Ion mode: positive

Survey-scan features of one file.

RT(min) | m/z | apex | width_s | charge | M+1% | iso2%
16.79 | 511.502 | 1.5e1 | 5 | - | - | -
16.79 | 498.505 | 1.4e1 | 6 | - | - | -
16.79 | 537.917 | 1.3e1 | 10 | - | - | -
16.80 | 229.146 | 3.9e1 | 9 | - | - | -
16.80 | 146.983 | 3.0e1 | 22 | - | - | -
16.80 | 598.620 | 2.4e1 | 9 | - | - | -
16.80 | 714.704 | 1.8e1 | 6 | - | - | -
16.80 | 643.605 | 1.3e1 | 5 | - | - | -
16.80 | 102.070 | 1.2e1 | 7 | - | - | -
16.81 | 604.587 | 4.6e1 | 3 | - | - | -
16.81 | 443.328 | 3.1e1 | 5 | - | - | -
16.81 | 595.604 | 3.0e1 | 7 | - | - | -
16.81 | 609.603 | 2.9e1 | 3 | - | - | -
16.81 | 663.659 | 2.8e1 | 12 | - | - | -
16.81 | 551.519 | 2.5e1 | 9 | - | - | -
16.81 | 661.642 | 2.2e1 | 8 | - | - | -
16.81 | 675.645 | 2.1e1 | 5 | - | - | -
16.81 | 338.346 | 1.8e1 | 7 | - | - | -
16.82 | 607.585 | 3.7e1 | 4 | - | - | -
16.82 | 304.976 | 2.8e1 | 10 | - | - | -
16.82 | 623.635 | 2.7e1 | 6 | - | - | -
16.82 | 570.601 | 2.3e1 | 9 | - | - | -
16.82 | 667.693 | 1.8e1 | 5 | - | - | -
16.82 | 626.563 | 1.7e1 | 4 | - | - | -
16.82 | 498.895 | 1.2e1 | 6 | - | - | -
16.83 | 664.675 | 3.5e1 | 4 | - | - | -
16.83 | 574.529 | 2.7e1 | 7 | - | - | -
16.83 | 520.493 | 2.3e1 | 6 | - | - | -
16.83 | 693.716 | 1.4e1 | 9 | - | - | -
16.83 | 124.088 | 1.3e1 | 5 | - | - | -
16.84 | 610.629 | 4.6e1 | 6 | - | - | -
16.84 | 624.637 | 4.4e1 | 13 | - | - | -
16.84 | 662.650 | 3.8e1 | 5 | - | - | -
16.84 | 676.672 | 3.6e1 | 4 | 1 | 64 | -
16.84 | 672.646 | 3.1e1 | 3 | - | - | -
16.84 | 508.484 | 2.4e1 | 12 | - | - | -
16.84 | 512.512 | 2.3e1 | 3 | - | - | -
16.84 | 716.710 | 1.9e1 | 3 | - | - | -
16.85 | 616.578 | 3.7e1 | 15 | - | - | -
16.85 | 579.560 | 3.7e1 | 8 | - | - | -
16.85 | 614.558 | 3.0e1 | 16 | - | - | -
16.85 | 649.643 | 2.5e1 | 6 | - | - | -
16.85 | 520.481 | 2.2e1 | 6 | - | - | -
16.85 | 359.246 | 1.7e1 | 8 | - | - | -
16.85 | 385.285 | 1.3e1 | 3 | - | - | -
16.85 | 543.568 | 1.1e1 | 7 | - | - | -
16.85 | 619.593 | 3.0e1 | 8 | - | - | -
16.85 | 561.512 | 2.0e1 | 9 | - | - | -
16.85 | 631.598 | 1.9e1 | 9 | - | - | -
16.85 | 627.556 | 1.3e1 | 6 | - | - | -
16.85 | 243.126 | 1.1e1 | 6 | - | - | -
16.86 | 670.637 | 3.1e1 | 5 | - | - | -
16.86 | 565.542 | 2.6e1 | 8 | - | - | -
16.86 | 331.213 | 1.3e1 | 6 | - | - | -
16.87 | 554.568 | 4.7e1 | 5 | - | - | -
16.87 | 441.305 | 4.1e1 | 12 | - | - | -
16.87 | 648.654 | 3.8e1 | 4 | - | - | -
16.87 | 581.584 | 3.2e1 | 9 | - | - | -
16.87 | 560.518 | 2.5e1 | 7 | - | - | -
16.87 | 617.573 | 1.8e1 | 5 | - | - | -
16.87 | 645.589 | 1.6e1 | 4 | - | - | -
16.88 | 618.589 | 5.2e1 | 6 | - | - | -
16.88 | 524.519 | 3.6e1 | 11 | - | - | -
16.88 | 588.551 | 3.2e1 | 9 | - | - | -
16.88 | 567.559 | 3.0e1 | 6 | - | - | -
16.88 | 428.285 | 1.7e1 | 4 | - | - | -
16.88 | 571.495 | 1.5e1 | 3 | - | - | -
16.88 | 102.094 | 1.4e1 | 9 | - | - | -
16.88 | 518.463 | 1.3e1 | 5 | - | - | -
16.88 | 697.650 | 1.3e1 | 5 | - | - | -
16.89 | 664.670 | 3.7e1 | 4 | - | - | -
16.89 | 651.650 | 2.8e1 | 4 | - | - | -
16.89 | 355.281 | 2.4e1 | 10 | - | - | -
16.89 | 551.530 | 2.2e1 | 5 | - | - | -
16.89 | 359.238 | 1.9e1 | 4 | - | - | -
16.89 | 575.536 | 1.9e1 | 4 | - | - | -
16.89 | 673.654 | 1.5e1 | 3 | - | - | -
16.89 | 575.422 | 1.5e1 | 5 | - | - | -
16.89 | 514.539 | 1.4e1 | 11 | - | - | -
16.89 | 484.481 | 1.3e1 | 11 | - | - | -
16.90 | 647.640 | 2.0e1 | 12 | - | - | -
16.90 | 599.515 | 2.0e1 | 7 | - | - | -
16.90 | 659.608 | 1.7e1 | 4 | - | - | -
16.90 | 559.502 | 1.7e1 | 7 | - | - | -
16.90 | 257.134 | 1.3e1 | 6 | - | - | -
16.90 | 731.735 | 1.2e1 | 5 | - | - | -
16.90 | 538.530 | 4.1e1 | 5 | - | - | -
16.90 | 666.688 | 3.1e1 | 9 | - | - | -
16.90 | 597.614 | 2.7e1 | 4 | - | - | -
16.90 | 734.769 | 2.4e1 | 4 | - | - | -
16.90 | 512.521 | 2.4e1 | 3 | - | - | -
16.90 | 668.597 | 2.1e1 | 5 | - | - | -
16.90 | 496.483 | 2.0e1 | 5 | - | - | -
16.90 | 532.498 | 1.4e1 | 4 | - | - | -
16.91 | 301.153 | 1.8e1 | 7 | - | - | -
16.91 | 555.562 | 1.7e1 | 5 | - | - | -
16.91 | 742.738 | 1.5e1 | 8 | - | - | -
16.91 | 720.730 | 1.4e1 | 9 | - | - | -
16.92 | 427.289 | 4.8e1 | 7 | - | - | -
16.92 | 674.653 | 3.8e1 | 5 | - | - | -
16.92 | 576.558 | 3.8e1 | 3 | - | - | -
16.92 | 575.521 | 3.0e1 | 5 | - | - | -
16.92 | 567.570 | 2.2e1 | 4 | - | - | -
16.92 | 487.372 | 2.1e1 | 5 | - | - | -
16.92 | 615.576 | 2.0e1 | 5 | - | - | -
16.92 | 551.186 | 1.8e1 | 4 | - | - | -
16.92 | 629.581 | 1.4e1 | 6 | - | - | -
16.93 | 427.297 | 4.1e1 | 5 | - | - | -
16.93 | 540.548 | 3.9e1 | 22 | - | - | -
16.93 | 676.675 | 3.8e1 | 5 | - | - | -
16.93 | 215.125 | 3.7e1 | 12 | - | - | -
16.93 | 595.598 | 3.5e1 | 8 | - | - | -
16.93 | 566.893 | 2.0e1 | 5 | - | - | -
16.93 | 626.553 | 1.7e1 | 5 | - | - | -
16.93 | 732.741 | 1.4e1 | 8 | - | - | -
16.93 | 197.975 | 1.4e1 | 9 | - | - | -
16.94 | 630.590 | 3.5e1 | 9 | - | - | -
16.94 | 469.930 | 3.2e1 | 9 | - | - | -
16.94 | 672.655 | 3.1e1 | 5 | - | - | -
16.94 | 362.933 | 2.3e1 | 4 | - | - | -
16.94 | 326.875 | 1.4e1 | 5 | - | - | -
16.95 | 656.623 | 2.6e1 | 4 | - | - | -
16.95 | 700.672 | 2.6e1 | 10 | - | - | -
16.95 | 546.497 | 2.5e1 | 6 | - | - | -
16.95 | 639.664 | 1.6e1 | 3 | - | - | -
16.95 | 765.480 | 1.3e1 | 5 | - | - | -
16.95 | 500.530 | 1.1e1 | 8 | - | - | -
16.96 | 273.167 | 5.2e1 | 11 | - | - | -
16.96 | 642.597 | 3.3e1 | 3 | - | - | -
16.96 | 556.567 | 2.2e1 | 5 | - | - | -
16.96 | 542.552 | 2.1e1 | 3 | - | - | -
16.96 | 587.535 | 2.0e1 | 7 | - | - | -
16.96 | 673.639 | 1.4e1 | 4 | - | - | -
16.96 | 508.939 | 1.3e1 | 7 | - | - | -
16.96 | 726.702 | 1.1e1 | 5 | - | - | -
16.96 | 660.645 | 4.8e1 | 15 | - | - | -
16.96 | 562.527 | 4.7e1 | 5 | - | - | -
16.96 | 605.585 | 2.7e1 | 4 | - | - | -
16.96 | 714.693 | 1.9e1 | 9 | - | - | -
16.96 | 610.188 | 1.7e1 | 8 | - | - | -
16.97 | 442.310 | 2.5e1 | 6 | - | - | -
16.97 | 523.498 | 2.2e1 | 8 | - | - | -
16.97 | 511.498 | 1.4e1 | 8 | - | - | -
16.98 | 588.557 | 2.9e1 | 4 | - | - | -
16.98 | 217.106 | 2.5e1 | 11 | - | - | -
16.98 | 665.681 | 2.2e1 | 4 | - | - | -
16.98 | 406.320 | 1.5e1 | 3 | - | - | -
16.98 | 555.459 | 1.3e1 | 5 | - | - | -
16.99 | 673.639 | 1.4e1 | 4 | - | - | -
17.00 | 630.589 | 4.4e1 | 3 | - | - | -
17.00 | 538.536 | 4.1e1 | 5 | - | - | -
17.00 | 443.323 | 3.3e1 | 11 | - | - | -
17.00 | 186.151 | 2.2e1 | 5 | - | - | -
17.00 | 661.654 | 1.9e1 | 5 | - | - | -
17.00 | 612.537 | 1.9e1 | 5 | - | - | -
17.01 | 650.659 | 5.2e1 | 13 | - | - | -
17.01 | 471.324 | 2.2e1 | 6 | - | - | -
17.01 | 579.557 | 3.6e1 | 6 | - | - | -
17.01 | 563.529 | 2.9e1 | 9 | - | - | -
17.01 | 572.521 | 2.3e1 | 5 | - | - | -
17.01 | 716.693 | 2.2e1 | 5 | - | - | -
17.01 | 639.653 | 2.2e1 | 5 | - | - | -
17.02 | 602.558 | 4.5e1 | 11 | - | - | -
17.02 | 562.531 | 3.9e1 | 18 | - | - | -
17.02 | 588.544 | 3.3e1 | 9 | - | - | -
17.02 | 534.489 | 3.1e1 | 8 | - | - | -
17.02 | 623.623 | 3.0e1 | 4 | - | - | -
17.02 | 565.556 | 2.7e1 | 4 | - | - | -
17.02 | 603.570 | 2.6e1 | 4 | - | - | -
17.02 | 645.615 | 2.2e1 | 4 | - | - | -
17.02 | 537.922 | 1.9e1 | 6 | - | - | -
17.02 | 519.456 | 1.6e1 | 8 | - | - | -
17.02 | 707.732 | 1.0e1 | 5 | - | - | -
17.03 | 590.560 | 5.2e1 | 23 | - | - | -
17.03 | 158.964 | 5.1e1 | 4 | - | - | -
17.03 | 582.594 | 5.1e1 | 14 | - | - | -
17.03 | 680.695 | 2.7e1 | 2 | - | - | -
17.03 | 575.404 | 2.3e1 | 4 | - | - | -
17.03 | 673.873 | 1.8e1 | 5 | - | - | -
17.03 | 541.547 | 1.7e1 | 3 | - | - | -
17.03 | 521.483 | 1.7e1 | 5 | - | - | -
17.03 | 537.904 | 1.6e1 | 4 | - | - | -
17.03 | 585.498 | 1.5e1 | 6 | - | - | -
17.03 | 504.454 | 1.4e1 | 5 | - | - | -
17.04 | 593.408 | 5.2e1 | 4 | - | - | -
17.04 | 624.635 | 5.1e1 | 6 | - | - | -
17.04 | 536.509 | 4.3e1 | 5 | - | - | -
17.04 | 589.547 | 2.5e1 | 17 | - | - | -
17.04 | 561.518 | 2.3e1 | 11 | - | - | -
17.04 | 498.493 | 2.1e1 | 4 | - | - | -
17.04 | 802.797 | 1.9e1 | 12 | - | - | -
17.04 | 584.493 | 1.9e1 | 4 | - | - | -
17.04 | 485.353 | 1.8e1 | 4 | - | - | -
17.05 | 698.656 | 4.9e1 | 3 | - | - | -
17.05 | 619.602 | 3.1e1 | 8 | - | - | -
17.05 | 603.555 | 2.8e1 | 3 | - | - | -
17.05 | 545.492 | 1.5e1 | 5 | - | - | -
17.05 | 542.563 | 1.5e1 | 5 | - | - | -
17.06 | 621.440 | 5.1e1 | 9 | - | - | -
17.06 | 574.537 | 3.6e1 | 6 | - | - | -
17.06 | 391.278 | 2.5e1 | 5 | - | - | -
17.06 | 691.685 | 1.9e1 | 5 | - | - | -
17.06 | 304.302 | 1.6e1 | 6 | - | - | -
17.07 | 512.513 | 3.2e1 | 15 | - | - | -
17.07 | 565.547 | 3.2e1 | 14 | - | - | -
17.07 | 639.667 | 2.0e1 | 4 | - | - | -
17.07 | 498.906 | 1.9e1 | 5 | - | - | -
17.07 | 644.610 | 4.3e1 | 22 | - | - | -
17.07 | 586.527 | 3.3e1 | 9 | - | - | -
17.07 | 587.527 | 3.0e1 | 6 | - | - | -
17.07 | 617.578 | 2.8e1 | 9 | - | - | -
17.07 | 549.520 | 2.7e1 | 12 | - | - | -
17.07 | 659.635 | 2.1e1 | 9 | - | - | -
17.07 | 714.675 | 1.8e1 | 5 | - | - | -
17.08 | 616.589 | 4.9e1 | 4 | - | - | -
17.08 | 273.166 | 4.8e1 | 4 | - | - | -
17.08 | 560.512 | 4.3e1 | 8 | - | - | -
17.08 | 579.568 | 3.8e1 | 4 | - | - | -
17.08 | 597.619 | 3.5e1 | 7 | - | - | -
17.08 | 702.690 | 3.2e1 | 9 | - | - | -
17.08 | 633.609 | 2.9e1 | 7 | - | - | -
17.08 | 414.269 | 2.2e1 | 4 | - | - | -
17.08 | 326.881 | 2.1e1 | 4 | - | - | -
17.08 | 605.896 | 2.1e1 | 5 | - | - | -
17.08 | 555.570 | 1.8e1 | 5 | - | - | -
17.08 | 726.682 | 1.6e1 | 4 | - | - | -
17.08 | 365.892 | 1.5e1 | 4 | - | - | -
17.09 | 524.518 | 4.7e1 | 9 | - | - | -
17.09 | 644.601 | 4.3e1 | 7 | - | - | -
17.09 | 652.677 | 4.2e1 | 3 | - | - | -
17.09 | 570.603 | 2.6e1 | 4 | - | - | -
17.09 | 584.619 | 2.3e1 | 5 | - | - | -
17.09 | 615.556 | 2.3e1 | 9 | - | - | -
17.09 | 700.685 | 2.3e1 | 4 | - | - | -
17.09 | 484.487 | 1.9e1 | 7 | - | - | -
17.09 | 341.274 | 1.1e1 | 5 | - | - | -
17.10 | 658.625 | 5.0e1 | 16 | - | - | -
17.10 | 638.657 | 4.7e1 | 12 | - | - | -
17.10 | 548.522 | 4.0e1 | 7 | - | - | -
17.10 | 574.529 | 3.6e1 | 4 | - | - | -
17.10 | 651.661 | 3.3e1 | 11 | - | - | -
17.10 | 427.297 | 3.2e1 | 4 | - | - | -
17.10 | 680.708 | 2.8e1 | 4 | - | - | -
17.10 | 572.517 | 2.5e1 | 4 | - | - | -
17.10 | 537.522 | 2.4e1 | 6 | - | - | -
17.10 | 684.637 | 2.4e1 | 4 | - | - | -
17.10 | 571.477 | 1.9e1 | 6 | - | - | -
17.10 | 720.730 | 1.8e1 | 3 | - | - | -
17.10 | 236.987 | 1.8e1 | 5 | - | - | -
17.10 | 462.851 | 1.4e1 | 6 | - | - | -
17.10 | 627.567 | 1.2e1 | 4 | - | - | -
17.11 | 605.578 | 3.8e1 | 11 | - | - | -
17.11 | 637.649 | 3.5e1 | 8 | - | - | -
17.11 | 619.440 | 2.7e1 | 6 | - | - | -
17.11 | 197.980 | 2.7e1 | 18 | - | - | -
17.11 | 673.641 | 2.7e1 | 6 | - | - | -
17.11 | 575.524 | 2.4e1 | 4 | - | - | -
17.11 | 492.441 | 1.3e1 | 4 | - | - | -
17.12 | 621.609 | 3.9e1 | 5 | - | - | -
17.12 | 647.624 | 3.8e1 | 7 | - | - | -
17.12 | 686.663 | 3.7e1 | 9 | - | - | -
17.12 | 593.405 | 3.1e1 | 5 | - | - | -
17.12 | 653.675 | 2.3e1 | 5 | - | - | -
17.12 | 715.698 | 1.8e1 | 5 | - | - | -
17.12 | 741.875 | 1.3e1 | 4 | - | - | -
17.12 | 536.515 | 5.1e1 | 6 | - | - | -
17.12 | 595.605 | 4.2e1 | 14 | - | - | -
17.12 | 666.685 | 4.1e1 | 6 | - | - | -
17.12 | 512.524 | 3.0e1 | 6 | - | - | -
17.12 | 539.536 | 2.9e1 | 6 | - | - | -
17.12 | 589.534 | 2.8e1 | 5 | - | - | -
17.12 | 496.487 | 2.6e1 | 7 | - | - | -
17.12 | 746.768 | 1.7e1 | 2 | - | - | -
17.13 | 469.925 | 3.9e1 | 17 | - | - | -
17.13 | 229.143 | 3.5e1 | 12 | - | - | -
17.13 | 600.549 | 3.2e1 | 9 | - | - | -
17.13 | 537.910 | 2.5e1 | 13 | - | - | -
17.13 | 559.485 | 1.7e1 | 7 | - | - | -
17.14 | 399.305 | 5.1e1 | 14 | - | - | -
17.14 | 522.509 | 4.5e1 | 7 | - | - | -
17.14 | 567.562 | 3.9e1 | 5 | - | - | -
17.14 | 581.575 | 3.5e1 | 8 | - | - | -
17.14 | 547.491 | 2.4e1 | 4 | - | - | -
17.15 | 616.576 | 5.3e1 | 14 | - | - | -
17.15 | 129.990 | 4.7e1 | 35 | - | - | -
17.15 | 635.619 | 3.9e1 | 10 | - | - | -
17.15 | 487.365 | 3.9e1 | 6 | - | - | -
17.15 | 670.631 | 3.3e1 | 10 | - | - | -
17.15 | 680.696 | 3.3e1 | 4 | - | - | -
17.15 | 691.696 | 2.5e1 | 5 | - | - | -
17.15 | 629.578 | 2.4e1 | 2 | - | - | -
17.15 | 640.672 | 2.0e1 | 5 | - | - | -
17.15 | 103.958 | 1.9e1 | 10 | - | - | -
17.15 | 682.631 | 1.8e1 | 4 | - | - | -
17.15 | 673.657 | 1.8e1 | 7 | - | - | -
17.15 | 741.857 | 1.8e1 | 5 | - | - | -
17.15 | 559.372 | 1.4e1 | 4 | - | - | -
17.16 | 540.549 | 4.4e1 | 8 | - | - | -
17.16 | 551.533 | 3.7e1 | 16 | - | - | -
17.16 | 555.574 | 2.7e1 | 4 | - | - | -
17.17 | 588.542 | 5.2e1 | 10 | - | - | -
17.17 | 577.545 | 3.5e1 | 15 | - | - | -
17.17 | 601.544 | 3.4e1 | 10 | - | - | -
17.17 | 583.600 | 2.5e1 | 6 | - | - | -
17.17 | 523.492 | 2.5e1 | 4 | - | - | -
17.17 | 521.481 | 1.8e1 | 5 | - | - | -
17.17 | 365.880 | 1.6e1 | 5 | - | - | -
17.17 | 124.085 | 1.1e1 | 3 | - | - | -
17.18 | 355.280 | 3.5e1 | 8 | - | - | -
17.18 | 506.465 | 3.0e1 | 3 | 1 | 50 | -
17.18 | 734.781 | 2.8e1 | 10 | - | - | -
17.18 | 471.328 | 2.5e1 | 4 | - | - | -
17.18 | 548.514 | 4.7e1 | 8 | - | - | -
17.18 | 652.666 | 4.3e1 | 6 | - | - | -
17.18 | 593.586 | 4.2e1 | 12 | - | - | -
17.18 | 549.513 | 2.8e1 | 5 | - | - | -
17.18 | 531.378 | 2.8e1 | 4 | - | - | -
17.18 | 569.574 | 2.4e1 | 5 | - | - | -
17.18 | 511.507 | 1.8e1 | 15 | - | - | -
17.19 | 355.285 | 4.8e1 | 18 | - | - | -
17.19 | 658.626 | 4.4e1 | 19 | 1 | 63 | -
17.19 | 574.533 | 3.4e1 | 6 | - | - | -
17.19 | 589.551 | 3.1e1 | 7 | - | - | -
17.19 | 614.561 | 3.1e1 | 13 | - | - | -
17.19 | 484.480 | 2.1e1 | 5 | - | - | -
17.19 | 831.566 | 1.4e1 | 6 | - | - | -
17.20 | 678.686 | 5.0e1 | 14 | - | - | -
17.20 | 401.945 | 3.9e1 | 10 | - | - | -
17.20 | 633.618 | 3.4e1 | 6 | - | - | -
17.20 | 534.503 | 3.4e1 | 20 | 1 | 54 | -
17.20 | 617.570 | 2.7e1 | 6 | - | - | -
17.20 | 714.688 | 2.4e1 | 7 | - | - | -
17.20 | 498.495 | 2.3e1 | 4 | - | - | -
17.20 | 544.482 | 1.7e1 | 9 | - | - | -
17.20 | 717.701 | 1.7e1 | 4 | - | - | -
17.21 | 536.524 | 4.4e1 | 4 | - | - | -
17.21 | 565.553 | 3.1e1 | 7 | - | - | -
17.21 | 525.516 | 2.7e1 | 11 | - | - | -
17.21 | 722.744 | 2.5e1 | 5 | - | - | -
17.21 | 587.529 | 2.4e1 | 7 | - | - | -
17.21 | 712.882 | 1.4e1 | 7 | - | - | -
17.22 | 688.668 | 3.7e1 | 10 | - | - | -
17.22 | 304.977 | 3.6e1 | 7 | - | - | -
17.22 | 612.639 | 3.3e1 | 9 | - | - | -
17.22 | 546.497 | 2.9e1 | 9 | - | - | -
17.22 | 645.615 | 2.8e1 | 8 | - | - | -
17.22 | 521.490 | 1.9e1 | 6 | - | - | -
17.22 | 492.454 | 1.8e1 | 4 | - | - | -
17.22 | 257.144 | 1.5e1 | 7 | - | - | -
17.22 | 505.443 | 1.4e1 | 10 | - | - | -
17.22 | 331.215 | 1.3e1 | 5 | - | - | -
17.23 | 690.687 | 4.6e1 | 7 | - | - | -
17.23 | 522.504 | 4.5e1 | 16 | - | - | -
17.23 | 591.558 | 4.0e1 | 6 | - | - | -
17.23 | 217.106 | 2.7e1 | 12 | - | - | -
17.23 | 701.671 | 1.8e1 | 5 | - | - | -
17.23 | 657.614 | 1.6e1 | 5 | - | - | -
17.23 | 630.598 | 4.5e1 | 4 | - | - | -
17.23 | 602.557 | 4.4e1 | 3 | - | - | -
17.23 | 619.592 | 4.2e1 | 4 | - | - | -
17.23 | 182.191 | 4.2e1 | 15 | - | - | -
17.23 | 563.528 | 3.9e1 | 5 | - | - | -
17.23 | 482.452 | 2.8e1 | 5 | - | - | -
17.23 | 573.511 | 2.6e1 | 3 | - | - | -
17.23 | 519.472 | 1.2e1 | 6 | - | - | -
17.24 | 526.532 | 3.9e1 | 21 | - | - | -
17.24 | 575.408 | 3.5e1 | 3 | - | - | -
17.24 | 702.679 | 3.3e1 | 8 | - | - | -
17.24 | 651.652 | 3.1e1 | 7 | - | - | -
17.24 | 637.646 | 3.1e1 | 6 | - | - | -
17.24 | 508.473 | 2.5e1 | 4 | - | - | -
17.24 | 605.909 | 2.4e1 | 4 | - | - | -
17.24 | 643.583 | 2.2e1 | 5 | - | - | -
17.24 | 730.701 | 2.0e1 | 5 | - | - | -
17.24 | 584.506 | 1.9e1 | 3 | - | - | -
17.24 | 809.842 | 1.7e1 | 4 | - | - | -
17.24 | 102.092 | 1.5e1 | 6 | - | - | -
17.24 | 557.486 | 1.3e1 | 7 | - | - | -
17.25 | 496.479 | 3.2e1 | 6 | - | - | -
17.25 | 663.651 | 3.1e1 | 4 | - | - | -
17.25 | 1103.746 | 2.2e1 | 6 | - | - | -
17.25 | 747.540 | 2.0e1 | 2 | - | - | -
17.25 | 486.504 | 1.0e1 | 5 | - | - | -
17.26 | 567.560 | 3.1e1 | 9 | - | - | -
17.26 | 526.432 | 2.1e1 | 5 | - | - | -
17.26 | 482.473 | 2.0e1 | 5 | - | - | -
17.26 | 243.122 | 1.0e1 | 3 | - | - | -
17.27 | 362.928 | 4.8e1 | 16 | - | - | -
17.27 | 621.610 | 4.5e1 | 8 | - | - | -
17.27 | 531.387 | 4.2e1 | 7 | - | - | -
17.27 | 666.670 | 3.9e1 | 4 | - | - | -
17.27 | 555.572 | 2.6e1 | 5 | - | - | -
17.27 | 748.527 | 1.9e1 | 5 | - | - | -
17.27 | 393.293 | 1.6e1 | 5 | - | - | -
17.27 | 615.561 | 1.6e1 | 5 | - | - | -
17.27 | 742.501 | 1.3e1 | 4 | - | - | -
17.28 | 554.558 | 4.5e1 | 7 | - | - | -
17.28 | 694.497 | 4.4e1 | 6 | - | - | -
17.28 | 665.679 | 3.3e1 | 7 | - | - | -
17.28 | 551.541 | 3.2e1 | 6 | - | - | -
